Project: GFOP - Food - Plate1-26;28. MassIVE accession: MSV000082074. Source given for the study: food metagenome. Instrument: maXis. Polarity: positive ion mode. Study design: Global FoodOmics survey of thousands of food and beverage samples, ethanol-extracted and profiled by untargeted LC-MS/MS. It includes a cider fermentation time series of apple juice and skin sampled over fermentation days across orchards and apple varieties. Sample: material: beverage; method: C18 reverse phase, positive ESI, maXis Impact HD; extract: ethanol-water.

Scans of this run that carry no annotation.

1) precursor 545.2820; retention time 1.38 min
149.094 3
158.091 4
175.118 7
188.069 5
191.107 7
192.107 4
367.236 4
383.228 66
384.235 20
545.281 100

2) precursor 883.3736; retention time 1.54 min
166.086 20
295.129 100
296.132 18

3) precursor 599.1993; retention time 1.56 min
120.081 29
130.050 4
166.086 90
167.090 8
186.091 5
232.097 7
278.102 16
295.129 100
296.131 14
297.134 3

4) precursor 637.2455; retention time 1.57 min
120.081 20
130.051 4
166.086 69
167.088 7
232.097 10
278.103 11
295.128 100
296.132 14

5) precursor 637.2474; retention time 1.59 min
120.081 22
130.051 4
166.086 64
167.091 7
186.091 3
232.097 10
278.102 11
295.129 100
296.132 15

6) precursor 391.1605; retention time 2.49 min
111.051 3
112.063 3
132.045 16
216.112 4
244.107 100
245.113 11
257.064 3

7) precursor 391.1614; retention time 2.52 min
112.061 5
132.045 18
133.044 6
147.047 7
182.128 6
244.108 100
245.110 11
283.084 8

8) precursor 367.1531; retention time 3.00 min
229.097 37
243.112 30
245.091 43
257.091 19
271.108 100
272.112 18
281.090 15
281.149 21
287.102 29
299.103 17

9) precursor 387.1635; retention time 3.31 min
133.086 14
137.093 8
153.093 4
191.146 5
203.054 10
209.153 5
225.111 10
343.170 13
385.147 5
387.164 100

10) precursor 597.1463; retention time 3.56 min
102.094 3
147.044 5
175.039 35
176.043 4
181.049 13
207.065 100
208.070 11
213.123 4
271.058 3

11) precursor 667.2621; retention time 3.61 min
181.049 8
259.111 10
301.119 59
302.124 11
313.117 5
319.129 100
320.130 15
337.141 15
622.029 54
623.029 8

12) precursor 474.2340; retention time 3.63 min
123.117 25
127.038 5
151.039 5
203.052 18
207.137 17
216.124 12
260.113 100
261.117 14
286.127 6
474.233 16
